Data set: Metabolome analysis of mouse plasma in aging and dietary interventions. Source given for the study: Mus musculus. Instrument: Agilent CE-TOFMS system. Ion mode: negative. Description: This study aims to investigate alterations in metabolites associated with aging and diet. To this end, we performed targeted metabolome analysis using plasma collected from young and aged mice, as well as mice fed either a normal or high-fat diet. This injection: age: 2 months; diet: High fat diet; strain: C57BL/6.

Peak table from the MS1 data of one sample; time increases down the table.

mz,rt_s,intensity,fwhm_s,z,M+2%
92.131,507,7.7e3,7,-,-
134.044,507,2.0e3,5,-,-
124.036,509,2.1e3,12,-,-
120.690,509,3.1e3,6,-,-
60.554,511,3.8e3,4,-,-
58.802,511,4.3e3,5,-,-
92.313,511,2.5e3,6,-,-
129.004,511,1.8e3,17,-,-
121.650,511,1.6e3,7,-,-
59.931,512,8.0e3,5,-,-
118.515,512,1.7e3,4,-,-
60.992,513,5.5e3,6,-,-
120.333,513,5.3e3,5,-,-
60.618,513,3.5e3,6,-,-
60.600,513,3.7e3,5,-,-
62.028,513,2.2e3,7,-,-
117.996,513,1.8e3,7,-,-
61.883,513,1.4e3,9,-,-
120.204,514,7.2e3,5,-,-
121.355,514,2.0e3,4,-,-
106.021,514,1.6e3,9,-,-
120.173,515,7.3e3,8,-,-
60.428,515,4.4e3,5,-,-
58.909,515,4.2e3,5,-,-
80.976,515,3.0e3,79,-,-
118.875,515,1.6e3,3,-,-
120.971,516,2.5e3,7,-,-
58.941,517,4.7e3,12,-,-
60.659,517,3.4e3,7,-,-
120.721,517,3.0e3,5,-,-
120.243,517,5.9e3,5,-,-
120.855,517,2.7e3,5,-,-
60.945,517,2.5e3,5,-,-
92.480,517,1.8e3,3,-,-
59.954,518,7.4e3,5,-,-
60.636,518,3.4e3,6,-,-
61.172,518,2.3e3,5,-,-
129.000,518,1.7e3,7,-,-
58.785,519,4.2e3,6,-,-
72.996,519,1.6e3,53,-,-
60.166,520,7.2e3,11,-,-
118.590,520,1.9e3,7,-,-
655.995,520,1.5e3,5,-,-
117.958,520,1.4e3,5,-,-
67.968,521,8.0e3,47,-,-
61.445,521,1.9e3,6,-,-
69.966,522,3.6e3,38,-,-
82.974,523,1.7e3,22,-,-
124.997,523,1.3e3,8,-,-
60.763,524,3.1e3,8,-,-
123.989,524,3.0e3,5,-,-
92.341,524,2.5e3,5,-,-
61.664,524,1.7e3,6,-,-
61.627,524,1.7e3,5,-,-
58.749,525,4.4e3,3,-,-
58.722,525,4.3e3,3,-,-
112.988,525,2.2e3,28,-,-
106.025,525,2.0e3,7,-,-
120.568,526,3.8e3,7,-,-
121.342,526,2.2e3,7,-,-
118.927,526,2.0e3,13,-,-
106.021,526,1.7e3,13,-,-
61.714,526,1.6e3,7,-,-
682.024,526,1.6e3,4,-,-
61.783,526,1.5e3,7,-,-
77.023,527,1.4e3,23,-,-
77.997,527,3.3e3,229,-,-
62.024,527,2.6e3,6,-,-
118.324,527,2.1e3,7,-,-
60.754,528,3.2e3,7,-,-
121.535,528,2.1e3,6,-,-
118.629,528,1.9e3,6,-,-
62.158,528,1.3e3,6,-,-
120.242,529,6.1e3,9,-,-
121.984,529,1.3e3,8,-,-
60.356,529,5.1e3,5,-,-
124.036,529,2.1e3,23,-,-
118.730,529,1.9e3,5,-,-
118.882,529,1.6e3,7,-,-
60.184,530,7.0e3,19,-,-
110.973,531,5.8e3,7,-,-
60.808,531,3.0e3,4,-,-
208.945,531,1.9e3,6,-,-
121.400,531,2.1e3,5,-,-
92.132,533,8.1e3,20,-,-
59.945,533,7.9e3,3,-,-
124.952,533,4.2e3,6,-,-
206.927,533,2.0e3,5,-,-
60.328,533,5.4e3,5,-,-
60.844,533,2.8e3,7,-,-
79.956,533,2.8e3,5,-,-
121.329,533,2.2e3,3,-,-
60.681,534,3.5e3,7,-,-
60.854,534,2.7e3,6,-,-
61.723,534,1.6e3,4,-,-
92.560,535,1.5e3,5,-,-
120.523,536,4.0e3,9,-,-
92.191,536,3.9e3,4,-,-
105.961,536,3.3e3,3,-,-
121.265,536,2.5e3,7,-,-
